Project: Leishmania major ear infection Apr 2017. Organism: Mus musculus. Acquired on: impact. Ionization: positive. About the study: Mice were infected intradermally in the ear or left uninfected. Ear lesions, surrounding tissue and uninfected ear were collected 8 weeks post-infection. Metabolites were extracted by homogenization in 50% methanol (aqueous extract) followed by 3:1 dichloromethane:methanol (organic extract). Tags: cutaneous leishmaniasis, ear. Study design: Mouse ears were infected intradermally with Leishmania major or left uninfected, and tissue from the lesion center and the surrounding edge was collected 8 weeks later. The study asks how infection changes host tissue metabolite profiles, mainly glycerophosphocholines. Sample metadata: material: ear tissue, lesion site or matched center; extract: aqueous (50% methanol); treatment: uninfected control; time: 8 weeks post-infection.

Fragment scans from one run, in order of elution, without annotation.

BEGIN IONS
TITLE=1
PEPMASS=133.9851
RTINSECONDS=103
93.030 65
94.995 82
97.002 114
97.015 205
102.965 36
104.002 343
105.003 71
106.972 69
110.021 47
111.954 39
115.977 111
116.939 108
117.005 66
122.009 36
123.011 60
125.010 61
125.973 37
133.984 999
END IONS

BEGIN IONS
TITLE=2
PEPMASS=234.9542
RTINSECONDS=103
84.968 115
113.970 103
128.080 80
140.990 195
149.914 82
155.031 80
165.955 91
196.931 82
198.950 91
201.928 82
203.940 94
204.950 227
205.944 106
206.992 136
213.928 96
216.942 417
219.942 113
234.954 999
END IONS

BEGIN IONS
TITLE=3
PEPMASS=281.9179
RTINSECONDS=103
86.960 65
163.008 65
184.984 73
203.943 99
214.914 69
227.890 101
230.931 93
234.960 73
237.889 106
238.918 101
239.937 80
245.894 186
248.947 78
263.908 999
264.925 65
265.903 67
270.942 67
281.914 106
END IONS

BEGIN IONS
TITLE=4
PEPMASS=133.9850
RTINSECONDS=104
86.962 51
87.110 43
87.963 40
91.062 40
95.001 55
97.001 150
97.967 69
104.004 238
109.093 40
110.002 41
113.007 43
115.012 48
115.976 113
116.940 83
122.020 52
123.005 76
124.980 340
133.986 999
END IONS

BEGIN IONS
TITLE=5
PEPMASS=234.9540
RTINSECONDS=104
84.968 58
90.956 34
114.026 65
119.011 35
123.011 38
152.989 34
168.987 33
169.936 53
170.967 38
172.965 29
191.018 52
194.954 36
198.936 36
201.897 33
203.944 47
205.943 37
216.940 171
234.955 999
END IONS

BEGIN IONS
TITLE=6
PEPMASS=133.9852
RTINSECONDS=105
79.002 116
82.987 60
87.002 36
92.955 25
97.014 211
104.004 154
105.007 65
111.008 67
113.005 58
115.974 94
116.937 103
116.985 49
120.971 38
123.023 58
124.981 105
125.009 36
133.983 999
END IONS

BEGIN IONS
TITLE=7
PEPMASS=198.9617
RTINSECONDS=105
84.968 232
89.946 169
90.955 339
102.978 304
107.957 111
115.015 97
120.990 169
138.963 166
140.944 149
152.957 398
156.969 318
170.971 200
172.959 118
174.978 999
176.987 474
188.977 239
192.981 162
194.993 467
END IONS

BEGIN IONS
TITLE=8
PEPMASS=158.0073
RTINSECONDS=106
90.953 34
94.998 35
97.015 114
104.003 133
106.968 24
106.999 55
115.977 54
124.977 47
125.008 81
131.976 24
133.985 381
134.948 32
135.951 26
142.990 999
143.989 72
144.986 26
151.995 29
152.956 35
END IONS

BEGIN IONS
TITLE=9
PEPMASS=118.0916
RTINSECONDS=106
76.988 57
78.994 76
85.992 108
94.996 150
95.055 76
95.999 49
97.001 78
104.002 999
104.034 70
104.092 27
105.003 105
105.049 25
105.996 51
107.003 40
108.960 36
113.011 63
116.013 44
118.091 301
END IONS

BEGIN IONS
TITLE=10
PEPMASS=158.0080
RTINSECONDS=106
78.990 42
79.005 135
88.989 89
90.954 59
97.001 90
97.013 82
97.973 39
104.002 208
106.998 40
108.965 41
115.025 32
124.981 165
125.008 158
131.975 44
133.985 605
134.947 59
142.990 999
143.989 125
END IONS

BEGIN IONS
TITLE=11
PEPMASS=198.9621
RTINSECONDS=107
79.006 77
84.946 66
84.967 504
86.041 63
97.002 72
123.892 68
125.012 63
128.954 140
152.959 183
156.975 93
158.006 106
174.977 999
175.976 99
176.986 366
187.913 66
188.978 249
192.989 206
194.997 113
END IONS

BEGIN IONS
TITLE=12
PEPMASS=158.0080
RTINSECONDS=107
79.003 182
95.002 64
97.005 131
97.976 60
104.001 154
104.852 67
106.997 160
108.966 87
113.968 77
115.978 159
124.981 182
125.008 71
133.986 760
135.951 67
136.960 61
142.991 999
143.989 110
152.957 66
END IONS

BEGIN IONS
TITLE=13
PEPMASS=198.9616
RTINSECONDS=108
84.969 297
92.074 105
118.914 95
134.947 125
135.951 112
143.007 82
152.959 92
156.968 254
158.976 145
162.944 90
170.966 194
174.979 999
175.982 100
176.985 326
188.975 174
192.990 150
193.983 87
194.995 279
END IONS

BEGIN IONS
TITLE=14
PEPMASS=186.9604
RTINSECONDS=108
84.967 183
90.952 279
97.978 148
102.978 179
113.966 166
115.059 257
118.070 999
134.982 140
135.983 297
142.990 777
143.075 410
143.988 166
144.086 275
146.063 227
146.964 231
153.991 140
158.069 140
175.991 144
END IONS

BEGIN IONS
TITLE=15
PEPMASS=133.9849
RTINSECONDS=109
79.008 116
84.968 148
85.992 127
97.014 271
103.999 333
104.951 98
105.011 174
114.011 94
115.972 87
116.937 54
117.066 65
120.073 101
124.079 69
124.980 348
125.015 130
127.054 80
133.984 999
END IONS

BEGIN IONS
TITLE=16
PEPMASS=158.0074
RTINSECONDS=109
79.005 54
81.987 25
90.953 62
97.014 169
104.002 198
106.998 108
113.970 27
124.978 113
125.977 31
133.986 481
134.173 26
134.950 37
134.992 39
140.966 31
142.990 999
143.988 58
144.986 34
152.956 44
END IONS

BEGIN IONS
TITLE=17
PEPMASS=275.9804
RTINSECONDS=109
84.965 286
169.936 106
170.970 81
174.958 61
186.939 83
188.978 66
189.012 87
189.984 59
198.935 69
204.952 69
213.924 62
216.944 168
230.935 81
234.954 999
236.956 76
252.964 462
253.972 85
260.918 61
END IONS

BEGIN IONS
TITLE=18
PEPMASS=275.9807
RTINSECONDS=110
84.966 281
85.092 81
147.002 74
158.061 74
170.965 124
174.988 143
184.935 74
188.999 74
198.934 113
204.946 115
209.135 136
213.925 78
216.948 184
220.182 108
234.953 999
235.953 147
252.961 633
264.913 76
END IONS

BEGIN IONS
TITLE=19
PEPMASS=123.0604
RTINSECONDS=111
78.041 174
78.992 34
80.057 613
84.969 76
94.999 90
96.051 224
97.007 70
97.053 53
99.013 53
100.027 50
104.001 548
105.051 59
106.017 62
112.015 95
115.977 73
116.964 70
117.953 76
123.060 999
END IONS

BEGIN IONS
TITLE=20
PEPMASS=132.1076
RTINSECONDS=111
84.967 999
85.970 45
85.993 45
86.105 78
86.961 24
90.956 43
96.996 42
99.013 37
102.979 150
104.003 107
104.973 64
106.970 130
108.989 32
115.061 54
119.975 32
120.988 171
124.977 157
END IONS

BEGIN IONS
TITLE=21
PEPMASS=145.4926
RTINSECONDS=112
84.967 177
85.995 67
94.997 42
95.024 41
97.003 94
97.966 53
100.119 48
102.977 40
104.003 74
106.974 136
113.007 54
115.977 69
116.937 73
124.979 159
133.985 512
134.984 93
142.990 999
143.989 96
END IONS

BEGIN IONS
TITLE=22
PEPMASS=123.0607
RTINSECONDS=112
78.037 85
78.991 269
80.058 567
81.065 87
84.966 66
96.050 166
97.002 57
99.014 91
104.001 178
115.976 87
123.061 999
END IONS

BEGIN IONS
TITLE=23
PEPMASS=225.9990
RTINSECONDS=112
84.967 281
90.950 108
93.074 82
127.983 85
136.946 94
142.084 79
160.914 91
174.989 999
175.037 97
176.991 97
181.101 88
184.970 355
188.979 122
193.001 145
202.180 91
202.990 165
203.951 105
204.945 102
END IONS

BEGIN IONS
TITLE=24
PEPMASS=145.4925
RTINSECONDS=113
84.966 160
91.060 34
96.999 79
100.119 31
104.005 39
115.975 52
118.064 34
119.956 39
122.991 24
124.979 125
133.985 333
134.113 24
134.948 69
134.981 44
135.920 25
137.965 24
142.990 999
143.991 107
END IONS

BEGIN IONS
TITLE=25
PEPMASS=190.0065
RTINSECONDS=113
79.062 115
84.966 999
85.105 81
100.994 112
102.976 213
119.074 294
120.986 322
130.990 92
133.040 81
134.006 101
134.949 294
135.951 89
137.018 69
150.975 78
160.969 89
170.967 147
171.970 101
174.981 121
END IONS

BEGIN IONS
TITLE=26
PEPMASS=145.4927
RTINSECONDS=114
84.967 204
85.973 58
91.059 27
97.000 122
100.950 39
102.981 46
103.986 29
104.002 95
104.969 27
114.057 28
115.976 80
124.980 118
130.004 32
133.986 350
134.985 51
142.895 32
142.990 999
143.989 106
END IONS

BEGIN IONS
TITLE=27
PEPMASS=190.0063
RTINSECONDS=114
74.980 84
84.966 999
88.975 81
97.003 93
105.039 74
107.001 68
109.107 90
119.072 161
120.087 113
134.948 64
134.979 71
137.976 100
144.081 68
150.980 90
152.956 168
154.993 68
166.932 61
186.939 116
END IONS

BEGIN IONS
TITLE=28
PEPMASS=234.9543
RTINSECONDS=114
84.969 111
108.964 69
146.941 61
150.979 105
153.024 63
169.936 67
170.965 65
184.973 79
186.939 69
192.982 73
198.934 77
200.955 65
201.931 102
203.943 236
204.948 65
213.922 69
216.948 96
234.955 999
END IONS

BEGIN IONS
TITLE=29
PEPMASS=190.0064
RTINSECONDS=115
84.965 999
90.953 67
90.988 72
91.058 132
102.979 303
118.947 94
121.970 72
134.942 56
136.954 76
137.018 58
138.993 115
152.957 72
158.985 108
160.913 63
163.981 85
170.965 72
176.989 76
186.938 112
END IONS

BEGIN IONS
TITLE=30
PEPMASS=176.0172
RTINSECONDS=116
79.007 171
84.966 999
88.960 121
93.019 154
97.001 154
103.986 117
107.000 188
120.989 178
131.012 157
138.970 396
149.020 231
152.956 148
156.967 332
156.981 322
158.975 386
164.985 221
170.885 131
170.971 262
END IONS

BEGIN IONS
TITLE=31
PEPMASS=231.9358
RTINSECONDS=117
84.970 442
97.036 491
102.975 442
118.960 524
122.977 524
142.005 606
146.999 770
158.938 540
170.939 688
178.923 786
185.932 590
195.909 475
201.166 459
201.926 459
202.986 459
204.948 999
214.912 540
219.926 590
END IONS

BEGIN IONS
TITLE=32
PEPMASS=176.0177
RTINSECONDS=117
84.945 147
84.967 999
88.961 179
94.993 156
97.003 206
116.936 220
119.005 170
130.974 156
135.006 160
135.026 197
140.965 215
151.075 252
152.958 266
156.970 710
158.976 293
163.969 156
164.985 183
168.993 197
END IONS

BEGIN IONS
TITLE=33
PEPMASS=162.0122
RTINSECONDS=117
84.964 72
87.954 75
90.954 102
94.968 61
104.004 242
105.075 77
114.006 72
115.011 116
117.007 114
120.006 75
127.949 61
133.013 91
133.986 356
134.066 88
136.011 68
136.941 68
142.990 999
148.968 65
END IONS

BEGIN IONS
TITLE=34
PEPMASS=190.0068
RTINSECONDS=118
84.967 999
88.959 99
97.003 82
102.977 95
105.076 75
118.949 92
119.068 105
120.984 102
124.996 102
125.992 160
136.961 99
137.088 105
146.064 82
158.981 95
159.028 139
166.940 82
170.973 88
174.974 166
END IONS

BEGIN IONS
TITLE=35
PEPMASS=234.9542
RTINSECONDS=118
105.072 62
108.939 48
131.010 62
164.992 73
168.928 64
168.978 67
169.926 67
178.145 56
183.014 48
184.975 51
186.941 98
204.926 46
204.950 195
216.944 83
218.936 65
221.935 54
222.943 59
234.955 999
END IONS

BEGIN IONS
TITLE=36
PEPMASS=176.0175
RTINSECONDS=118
84.967 999
86.013 136
88.031 140
96.974 132
97.010 185
102.975 481
108.964 181
120.040 197
120.986 217
126.992 144
128.993 136
131.022 172
143.984 136
151.077 261
156.971 397
158.977 253
170.963 132
172.953 156
END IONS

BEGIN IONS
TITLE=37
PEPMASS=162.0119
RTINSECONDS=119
77.055 78
93.026 71
94.998 66
97.000 140
102.978 88
104.003 138
115.011 88
116.958 64
117.973 71
121.037 78
125.100 83
125.990 71
131.940 62
133.983 821
134.120 62
138.962 76
142.989 999
152.958 316
END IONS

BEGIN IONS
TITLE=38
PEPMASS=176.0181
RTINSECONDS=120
81.003 238
81.041 394
84.967 972
86.023 279
92.909 217
97.013 537
102.975 455
125.005 231
133.020 217
133.986 367
134.950 265
138.962 442
151.081 272
156.966 999
158.977 951
159.997 238
167.028 211
170.967 639
END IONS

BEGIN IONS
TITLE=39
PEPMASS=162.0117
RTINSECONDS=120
77.000 120
81.077 114
84.967 234
85.992 130
96.005 133
97.003 253
102.980 94
104.002 308
111.966 91
118.972 94
124.981 97
128.992 136
133.011 175
133.985 902
142.990 999
147.000 97
147.942 126
153.961 110
END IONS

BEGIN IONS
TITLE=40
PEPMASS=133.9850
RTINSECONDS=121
74.981 42
87.035 44
90.955 55
93.028 76
94.991 68
97.006 56
97.968 68
104.001 442
106.997 74
113.008 84
115.020 47
115.974 42
116.945 63
117.969 50
118.070 50
124.982 187
132.009 39
133.985 999
END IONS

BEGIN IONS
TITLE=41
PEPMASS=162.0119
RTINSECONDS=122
77.013 88
78.996 59
84.023 75
84.968 137
94.992 60
97.012 93
102.977 68
104.001 224
107.003 73
116.977 125
123.016 55
128.995 66
133.985 350
135.024 88
136.961 161
142.991 999
145.082 86
152.966 64
END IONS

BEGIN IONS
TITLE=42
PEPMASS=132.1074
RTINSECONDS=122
78.993 40
84.022 132
84.966 616
85.990 70
86.105 197
93.031 74
94.998 202
97.001 166
97.964 53
102.975 105
104.002 999
105.998 113
107.998 40
113.006 68
115.008 104
115.976 131
120.985 42
124.978 255
END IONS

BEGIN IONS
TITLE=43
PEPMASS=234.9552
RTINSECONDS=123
74.984 54
79.069 44
84.967 126
112.998 47
118.929 43
137.011 43
168.927 69
174.941 53
174.990 103
176.946 53
183.963 46
186.937 98
204.951 156
206.954 46
216.943 166
217.938 53
231.952 44
234.954 999
END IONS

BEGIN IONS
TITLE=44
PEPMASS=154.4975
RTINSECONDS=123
78.978 71
96.049 53
97.002 82
104.002 161
105.004 68
112.998 64
115.974 49
116.979 79
123.978 53
124.981 49
126.999 77
133.985 493
134.029 55
134.116 60
134.946 222
135.960 60
136.946 84
142.988 999
END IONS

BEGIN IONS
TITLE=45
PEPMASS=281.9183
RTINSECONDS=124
79.064 62
122.971 78
123.095 82
176.950 75
179.181 62
204.954 72
213.921 75
227.887 96
230.929 90
234.954 106
237.945 70
245.895 137
252.967 78
261.911 167
263.874 78
263.907 999
264.909 162
281.916 93
END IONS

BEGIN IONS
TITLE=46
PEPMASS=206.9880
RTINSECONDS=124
79.004 133
84.967 764
102.977 196
115.962 165
119.069 141
133.993 172
135.003 262
138.999 243
144.084 129
161.067 133
166.961 208
172.998 325
174.987 999
178.954 200
182.982 153
184.976 188
196.950 161
200.998 176
END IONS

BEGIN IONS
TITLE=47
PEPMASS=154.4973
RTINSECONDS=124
79.002 53
84.053 55
85.993 73
103.993 143
113.024 68
115.013 58
115.973 64
117.010 64
124.982 207
127.971 55
130.984 64
133.986 487
135.955 66
136.088 75
142.990 999
143.992 64
151.995 85
152.955 211
END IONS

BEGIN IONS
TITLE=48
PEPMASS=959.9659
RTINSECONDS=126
175.987 164
229.931 109
247.933 145
250.915 164
265.953 116
318.933 116
344.934 138
626.072 109
660.689 102
677.976 174
678.016 116
682.693 167
756.633 113
789.988 109
884.807 109
922.005 240
957.994 567
959.965 999
END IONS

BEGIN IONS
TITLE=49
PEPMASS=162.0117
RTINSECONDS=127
84.967 416
85.993 83
91.059 92
97.006 72
102.095 67
104.002 305
107.010 94
112.997 100
114.957 78
115.975 83
116.990 72
132.006 83
133.985 594
136.068 69
136.955 103
142.990 999
143.981 80
152.955 89
END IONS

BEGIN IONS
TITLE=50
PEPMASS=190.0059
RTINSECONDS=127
84.967 999
90.954 175
91.059 79
97.000 57
102.976 254
117.005 50
120.963 74
120.989 57
123.005 53
125.990 105
136.936 57
153.021 67
156.962 65
158.992 50
170.962 86
173.907 55
176.986 115
186.938 72
END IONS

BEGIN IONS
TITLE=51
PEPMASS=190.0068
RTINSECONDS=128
75.028 124
84.965 999
101.992 104
102.975 160
107.067 92
116.970 88
117.003 189
120.989 233
121.089 112
122.922 100
125.001 116
129.058 156
145.000 124
146.036 140
152.991 160
168.016 88
171.969 88
186.938 100
END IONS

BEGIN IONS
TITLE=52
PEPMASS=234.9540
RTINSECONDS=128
149.944 45
152.059 49
164.987 42
168.931 75
168.978 83
170.949 68
170.969 71
182.993 52
183.918 115
186.954 55
194.957 64
205.941 60
213.927 49
215.934 49
216.942 102
219.956 39
220.932 52
234.956 999
END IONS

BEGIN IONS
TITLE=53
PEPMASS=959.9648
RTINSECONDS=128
129.974 159
265.953 125
429.945 129
451.964 125
472.879 134
566.080 138
688.635 129
725.438 134
731.595 129
754.125 164
757.100 142
758.033 185
808.653 164
825.976 134
921.929 155
922.001 190
957.995 418
959.963 999
END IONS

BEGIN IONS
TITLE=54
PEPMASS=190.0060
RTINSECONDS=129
78.957 51
84.894 49
84.967 999
85.971 73
90.956 71
98.998 75
102.976 164
114.961 60
121.974 182
125.993 64
128.019 55
134.945 53
138.979 53
151.933 49
152.960 166
160.979 69
170.967 204
185.933 51
END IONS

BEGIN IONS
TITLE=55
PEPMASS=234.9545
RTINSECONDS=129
84.965 82
134.983 63
149.964 51
160.035 48
161.982 56
164.026 50
168.930 59
169.939 93
176.043 66
182.986 72
183.914 50
186.939 59
201.941 93
203.944 145
204.949 129
208.935 71
215.926 48
234.957 999
END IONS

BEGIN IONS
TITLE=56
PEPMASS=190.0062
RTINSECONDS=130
84.967 999
88.961 81
93.057 87
97.002 115
102.975 173
103.050 72
105.025 95
120.986 162
121.975 188
128.993 75
134.952 98
152.006 75
152.955 127
156.967 78
160.967 78
164.076 72
174.984 107
175.957 101
END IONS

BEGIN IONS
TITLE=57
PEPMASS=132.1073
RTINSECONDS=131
79.007 44
84.967 999
86.103 108
90.955 88
93.030 27
94.997 74
95.025 31
97.005 28
102.976 153
104.002 89
105.012 63
105.981 25
113.007 32
115.000 23
117.009 36
124.979 115
132.109 27
END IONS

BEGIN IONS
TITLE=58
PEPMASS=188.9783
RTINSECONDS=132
74.960 108
76.943 48
84.967 999
99.089 59
102.977 489
104.005 66
118.947 53
120.987 75
125.998 52
136.942 57
140.988 53
153.964 68
154.956 57
159.979 44
161.017 80
170.070 46
170.963 78
174.965 53
END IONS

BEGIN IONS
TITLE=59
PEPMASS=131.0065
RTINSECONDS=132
79.023 63
83.055 43
84.967 999
86.104 184
87.999 34
88.963 35
94.996 43
102.977 155
104.003 121
105.003 34
106.000 41
106.966 43
108.964 32
109.029 63
116.010 46
120.986 31
125.018 38
END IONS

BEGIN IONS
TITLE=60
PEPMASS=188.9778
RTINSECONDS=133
78.991 54
80.068 74
84.967 999
87.011 88
90.951 68
91.061 50
102.976 142
119.004 76
120.986 92
128.994 56
134.986 72
138.994 112
140.974 54
158.984 138
170.963 84
176.984 52
179.970 58
188.976 110
END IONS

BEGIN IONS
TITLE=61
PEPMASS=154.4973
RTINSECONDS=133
81.039 57
85.993 111
99.062 77
104.004 388
113.020 68
116.936 120
118.071 70
124.979 202
131.007 59
133.985 475
134.058 66
134.946 129
135.002 86
135.949 102
135.998 73
142.990 999
147.019 70
152.960 95
END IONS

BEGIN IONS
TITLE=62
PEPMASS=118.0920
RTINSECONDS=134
76.937 55
78.981 95
79.003 32
85.991 63
94.949 45
94.998 373
97.003 222
104.003 999
113.008 85
115.013 135
118.094 283
END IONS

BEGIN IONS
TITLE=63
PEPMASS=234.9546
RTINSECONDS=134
114.956 61
117.065 53
130.061 51
136.086 56
144.843 91
160.000 61
162.033 64
168.924 53
183.914 71
186.938 89
199.933 49
203.941 171
204.951 115
213.927 109
216.949 53
218.945 48
220.924 51
234.954 999
END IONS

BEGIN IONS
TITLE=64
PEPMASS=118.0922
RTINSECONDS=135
79.005 51
80.951 58
94.996 211
97.013 208
104.002 999
105.000 61
105.051 86
110.994 83
118.093 739
END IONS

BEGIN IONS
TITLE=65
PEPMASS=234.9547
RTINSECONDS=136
81.041 46
91.052 46
149.894 51
157.075 57
157.971 54
180.924 46
186.939 82
187.921 46
198.932 51
201.955 49
202.960 48
204.923 46
204.950 137
213.927 140
216.941 144
219.937 86
224.948 49
234.956 999
END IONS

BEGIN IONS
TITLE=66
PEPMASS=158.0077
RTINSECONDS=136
78.987 71
79.005 330
90.954 165
97.012 485
104.003 215
106.996 142
108.965 94
116.943 67
118.947 75
121.052 67
124.980 176
125.009 397
126.010 86
127.044 67
133.984 458
142.990 999
143.991 171
144.985 94
END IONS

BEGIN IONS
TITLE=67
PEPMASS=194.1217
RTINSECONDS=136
79.061 34
83.057 22
84.969 28
88.961 34
90.955 34
92.063 33
100.996 29
103.060 29
105.053 28
107.054 533
108.060 25
133.001 24
135.050 999
136.052 64
149.113 21
154.975 42
166.992 47
194.122 374
END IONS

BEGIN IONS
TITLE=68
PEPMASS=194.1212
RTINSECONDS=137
89.043 30
90.956 38
91.061 58
98.003 34
100.948 43
107.056 701
108.058 77
116.971 30
134.960 36
135.016 32
135.050 999
136.053 130
141.977 35
175.011 41
176.032 45
176.988 44
190.065 40
194.120 237
END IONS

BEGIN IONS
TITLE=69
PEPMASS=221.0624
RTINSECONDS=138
81.063 263
81.081 75
84.968 120
107.067 448
108.075 999
136.938 79
143.006 66
143.028 70
160.089 116
168.061 110
174.991 143
176.983 137
179.969 66
185.088 390
186.095 609
187.020 73
187.101 68
221.066 611
END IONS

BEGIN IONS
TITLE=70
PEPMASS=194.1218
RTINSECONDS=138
79.059 101
84.966 69
95.054 53
95.073 68
105.053 68
107.056 894
108.059 64
116.917 47
117.064 50
135.048 999
136.056 85
147.068 46
151.132 57
152.049 53
165.963 55
188.979 50
191.049 47
194.120 107
END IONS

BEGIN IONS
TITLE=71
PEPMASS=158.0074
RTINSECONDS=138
79.004 277
81.019 145
83.059 153
87.014 145
90.953 140
97.014 726
97.966 178
103.013 136
104.002 149
107.002 409
116.983 215
124.983 182
125.008 627
133.988 314
134.991 206
136.959 145
142.988 999
158.011 149
END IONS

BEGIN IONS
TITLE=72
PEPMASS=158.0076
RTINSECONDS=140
79.006 736
81.022 130
84.955 106
84.967 194
89.001 125
97.013 786
97.035 190
97.963 106
104.004 111
107.002 217
108.026 106
114.976 106
121.041 143
125.006 190
130.070 139
133.984 472
140.143 111
142.990 999
END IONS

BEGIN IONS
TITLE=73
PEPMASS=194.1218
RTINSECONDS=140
84.965 71
104.965 65
107.057 543
112.953 71
127.011 74
133.091 71
134.015 91
135.049 999
137.068 93
140.985 71
148.088 105
150.096 88
170.911 102
174.049 71
176.026 76
176.117 85
176.986 68
194.121 173
END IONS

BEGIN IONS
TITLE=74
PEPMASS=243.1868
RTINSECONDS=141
81.077 427
84.058 84
84.088 667
85.036 603
86.101 411
88.041 87
95.066 115
95.092 176
96.088 110
102.034 82
102.069 176
102.098 999
103.100 120
123.121 613
138.060 140
144.051 100
183.061 95
195.122 107
END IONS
